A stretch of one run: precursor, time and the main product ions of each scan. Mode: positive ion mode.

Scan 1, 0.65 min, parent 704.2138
704.2219/4%
614.1900/2%
533.6618/16%
533.1577/49%
441.0821/2%
381.0815/7%
381.0669/5%
362.0977/100%
300.0525/3%
281.0705/23%
279.0385/5%
272.0680/18%
263.0596/3%
231.0227/2%
219.0139/3%
200.0453/3%
191.0392/8%
182.0366/6%
180.0043/2%
97.0288/2%
85.0295/3%

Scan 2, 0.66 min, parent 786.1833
786.1865/25%
723.2178/3%
723.1823/11%
603.1545/2%
444.0660/100%
441.0909/3%
381.0699/9%
365.1056/8%
321.0505/3%
282.0139/4%
261.0284/7%
243.0186/2%

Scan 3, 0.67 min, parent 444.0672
444.0688/100%
381.0724/26%
321.0504/20%
300.0283/2%
282.0161/28%
279.0388/4%
273.0312/2%
264.0032/5%
261.0302/63%
243.0172/48%
240.0148/2%
231.0184/3%
219.0213/3%
213.0055/3%
201.0081/26%
194.9961/3%
182.9975/35%
177.0071/2%
170.9971/23%
158.9971/48%
152.9846/3%
143.0025/6%
140.9865/6%
124.9928/6%
110.9765/6%
98.9760/37%
85.0300/2%

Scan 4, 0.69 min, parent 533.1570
533.1528/6%
441.0905/19%
381.0746/14%
365.1046/10%
362.1244/7%
362.0965/100%
281.0659/45%
272.0612/25%
261.0288/26%
243.0196/22%
231.0252/12%
200.0434/7%
191.0531/4%
191.0355/15%
190.0509/4%
183.0044/3%
182.9910/3%
182.0303/10%
161.0275/8%
146.0257/8%
144.0661/6%
143.0144/5%
138.0558/3%
127.0372/9%
109.0258/4%
98.9750/4%
97.0331/5%
85.0311/5%
73.0311/11%

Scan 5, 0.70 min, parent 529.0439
466.0494/48%
444.0662/19%
365.1063/100%
346.0016/27%
285.9820/3%
267.9619/11%
261.0279/6%
243.9720/13%
203.0468/13%
183.9537/20%
158.9916/4%
113.0026/6%

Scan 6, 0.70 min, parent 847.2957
505.1993/11%
505.1577/25%
487.1724/21%
365.1063/100%
326.1136/17%
325.1159/89%
325.0938/14%
325.0865/3%
289.0908/14%
204.0881/39%
203.0537/9%
186.0763/9%
163.0608/51%
145.0535/13%
145.0451/19%
138.0508/4%
97.0324/5%
97.0254/3%
85.0335/6%

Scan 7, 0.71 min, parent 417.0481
417.0495/40%
381.0736/56%
381.0497/21%
321.0523/26%
261.0544/12%
261.0289/100%
243.0185/66%
231.0152/22%
201.0087/35%
182.9993/48%
170.9952/44%
158.9934/58%
143.0024/13%
140.9877/25%
124.9868/4%
98.9760/47%

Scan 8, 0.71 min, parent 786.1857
786.1910/23%
723.2006/3%
723.1739/14%
444.0651/100%
381.0892/3%
381.0652/4%
321.0481/3%
282.0097/8%
261.0306/10%
243.0146/5%

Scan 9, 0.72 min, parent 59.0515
43.0203/100%
42.0123/10%
41.0400/8%

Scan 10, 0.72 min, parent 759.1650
759.1583/100%
723.2186/29%
723.1898/51%
723.1533/22%
603.1312/17%
441.0907/46%
441.0696/3%
417.0721/3%
417.0499/52%
417.0322/17%
381.0823/7%
381.0694/32%
381.0564/5%
325.1208/7%
325.0991/12%
321.0612/2%
261.0373/2%
261.0240/3%
243.0143/6%
145.0483/12%
85.0282/5%

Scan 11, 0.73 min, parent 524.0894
444.0720/100%
381.0740/16%
282.0309/7%
261.0333/31%
243.0163/23%
201.0113/16%
182.9949/3%
182.0841/3%
171.0018/5%
163.0629/4%
159.0023/3%
158.9931/4%
98.9792/3%

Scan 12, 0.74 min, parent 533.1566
441.0938/5%
381.0588/17%
362.0957/100%
281.0857/4%
281.0704/25%
280.1920/5%
272.0707/24%
261.0219/14%
219.0155/5%
191.0428/11%
182.9911/6%
158.9952/3%

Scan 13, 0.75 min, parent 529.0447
529.0415/4%
466.0706/8%
466.0408/43%
444.0691/4%
381.0799/15%
365.1076/100%
285.9806/21%
261.0200/6%
243.9729/27%
243.0174/15%
203.0620/3%
185.0592/3%
183.9529/41%
182.9984/5%
113.0022/8%

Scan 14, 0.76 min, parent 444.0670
444.0647/100%
381.0756/14%
381.0482/3%
321.0421/6%
282.0114/25%
279.0403/8%
273.0234/7%
263.9939/3%
261.0312/59%
243.0176/41%
221.9897/2%
219.0150/3%
201.0056/19%
182.9974/44%
170.9958/24%
158.9964/44%
143.0024/6%
140.9853/8%
127.0416/4%
124.9912/10%
110.9745/8%
98.9759/45%
85.0293/2%

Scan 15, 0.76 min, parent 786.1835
786.1931/20%
723.1773/11%
444.0645/100%
381.0783/13%
381.0595/6%
282.0068/6%
261.0272/8%

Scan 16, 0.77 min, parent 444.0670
444.0630/100%
381.0661/37%
282.0248/6%
282.0080/22%
264.0090/9%
261.0261/57%
243.0177/56%
231.0175/7%
201.0079/34%
182.9966/56%
171.0007/24%
158.9953/47%
156.9792/4%
152.9869/5%
143.0018/7%
140.9870/10%
124.9899/9%
122.9785/4%
110.9751/7%
98.9749/55%
81.0323/2%

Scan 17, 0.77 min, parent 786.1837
786.1824/25%
723.2234/5%
723.2030/4%
723.1661/7%
444.0631/100%
441.1078/5%
381.0785/6%
381.0674/6%
321.0547/4%
321.0474/2%
282.0072/4%
261.0251/12%

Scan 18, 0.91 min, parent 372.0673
356.0934/22%
356.0685/100%
355.0698/22%
340.0534/8%
327.2022/4%
327.0885/17%
267.9992/75%
266.9892/28%
251.9742/18%
250.9674/4%
249.9861/11%
98.9836/5%
80.0505/2%
74.0486/20%
73.0487/25%
46.0688/9%

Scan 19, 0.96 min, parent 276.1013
244.0906/25%
244.0761/61%
200.0850/100%
185.0654/8%
166.9931/20%
141.0140/51%
126.0248/4%
109.0374/4%
59.0763/20%
58.0707/6%

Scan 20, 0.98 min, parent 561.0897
525.1344/14%
525.1076/5%
495.1016/100%
345.0457/4%
341.0536/30%
225.0109/34%
217.0066/3%
215.0272/6%
174.9860/8%
152.9904/10%

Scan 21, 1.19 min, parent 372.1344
356.0879/9%
356.0710/28%
268.0032/100%
267.0055/20%
251.9750/25%
251.9646/17%
250.9765/4%
249.9806/8%
98.9892/10%
84.9605/5%
74.0499/30%
73.0479/54%
46.0687/10%
45.0197/8%

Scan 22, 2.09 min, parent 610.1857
400.9887/4%
355.0795/24%
355.0626/100%
281.0411/11%
267.0063/35%
221.0839/21%
147.0750/8%
73.0458/4%

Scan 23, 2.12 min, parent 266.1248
266.1243/45%
234.1008/100%
218.1024/5%
217.1043/10%
206.1086/10%
203.0607/15%
203.0536/9%
191.0522/4%
187.0583/3%
175.0602/33%
164.0463/6%
161.0445/7%
147.0658/7%
146.0589/4%
133.0518/2%
119.0262/11%
118.0388/4%
101.9481/4%
94.0407/3%
91.0353/3%
84.9612/3%

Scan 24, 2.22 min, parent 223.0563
223.0525/69%
207.0307/98%
205.0428/95%
191.0025/66%
190.0161/11%
177.0477/31%
176.0476/6%
175.9764/4%
164.9840/15%
164.0170/6%
163.0316/29%
162.9695/12%
162.0249/6%
152.0202/17%
150.0364/23%
150.0013/25%
149.0216/26%
138.0542/16%
136.0217/100%
133.0134/4%
124.0216/17%
122.0067/9%
121.0274/7%
118.9999/10%
116.0478/6%
115.0031/4%
109.0118/6%
105.0612/4%
92.0480/9%
84.9595/13%
80.0494/4%
78.0349/12%
75.0281/6%
73.0496/12%
73.0284/5%
65.0385/5%

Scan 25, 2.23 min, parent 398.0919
354.1085/100%
295.0329/97%
223.0486/16%
203.0762/5%
185.0929/10%
184.0855/43%
171.0228/19%
125.0145/8%
113.1056/11%

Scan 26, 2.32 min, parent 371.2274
355.0683/94%
326.1196/13%
281.0539/16%
268.9745/6%
267.0011/100%
265.0284/34%
250.9666/77%
248.9876/15%
129.0571/3%
101.0629/9%
89.0617/9%
84.9585/2%
73.0480/53%
45.0434/6%
45.0344/5%

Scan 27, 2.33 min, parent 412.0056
132.0999/100%
84.9598/5%
59.0511/8%

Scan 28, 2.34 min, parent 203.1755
112.0437/24%
101.9467/72%
97.0162/11%
95.0843/69%
84.9594/13%
83.0883/10%
77.0401/15%
71.9535/27%
70.9589/5%
56.9717/9%
46.0681/100%
40.9739/11%

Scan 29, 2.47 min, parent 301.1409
301.1426/100%
283.0859/2%
267.0105/6%
250.9820/8%
185.0804/5%
127.0083/45%
109.0633/6%
107.0905/4%
84.9603/13%
69.0728/3%

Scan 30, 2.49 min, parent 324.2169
324.2134/4%
306.1508/8%
279.1607/4%
279.0986/3%
205.0854/5%
201.0364/5%
190.0761/7%
172.8856/6%
171.1221/3%
149.0221/100%
115.0758/12%
84.9587/5%
57.0731/5%
46.0679/53%
43.0201/3%

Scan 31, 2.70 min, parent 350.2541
350.2524/100%
162.1092/14%
153.0559/2%

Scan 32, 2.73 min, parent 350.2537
350.2563/100%
306.2239/4%
262.2060/10%
231.9061/4%
162.1132/19%
99.0476/1%
72.0822/4%
58.0671/7%

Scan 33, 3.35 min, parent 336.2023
318.1260/10%
295.1956/19%
290.1330/14%
214.9183/4%
175.0663/11%
156.0815/3%
132.9963/6%
120.0769/6%
109.0699/8%
101.0666/16%
101.0583/14%
87.0451/8%
84.9598/5%
46.0679/100%

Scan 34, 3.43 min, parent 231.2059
186.1536/16%
186.1461/8%
169.1228/43%
143.0845/10%
123.1161/11%
107.0855/4%
105.0742/13%
93.0701/4%
91.0616/4%
84.9623/13%
81.0695/23%
79.0541/9%
77.0395/13%
71.9527/5%
67.0542/7%
57.0726/5%
56.9701/5%
46.0679/100%

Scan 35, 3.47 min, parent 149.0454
149.0455/6%
133.0137/100%
131.0374/5%
121.0289/26%
115.0030/57%
104.9801/3%
102.9688/9%
93.0340/26%
91.0580/5%
77.0402/5%
75.0266/18%
73.0476/25%
71.0322/5%
65.0404/67%
61.0145/4%
53.0048/3%
46.9995/10%
45.0358/3%
45.0176/7%
44.9808/7%
43.0039/5%

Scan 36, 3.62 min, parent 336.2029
232.8899/3%
173.0797/2%
160.0851/5%
160.0690/9%
145.0570/7%
145.0467/2%
117.0603/16%
101.0601/7%
77.0402/5%
69.0365/14%
46.0687/100%

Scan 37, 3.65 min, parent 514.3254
308.1690/5%
308.1555/3%
291.1429/31%
259.1224/7%
224.2016/4%
224.1862/21%
207.1568/100%
205.1085/19%
187.0928/5%
173.0807/7%
151.0967/6%
145.1230/5%
133.0869/4%
119.0687/8%
101.0615/7%
89.0620/6%

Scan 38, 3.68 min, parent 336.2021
155.0669/18%
119.0733/18%
69.0363/10%
56.9653/7%
46.0681/100%
45.9291/2%

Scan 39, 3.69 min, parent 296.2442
251.1897/22%
149.0144/18%
145.1223/5%
89.0583/12%
87.0439/5%
46.0669/100%

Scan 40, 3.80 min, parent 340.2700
340.2663/44%
295.2148/100%
295.1994/14%
101.0952/6%
89.0585/32%
55.0579/3%
46.0686/99%
45.0365/12%

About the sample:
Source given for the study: unidentified soil organisms
MS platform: TripleTOF 5600
Method: positive mode, TripleTOF 5600
Material: soil
Data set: Nitrogen deposition soil samples
Keywords: untargeted soil metabolomics
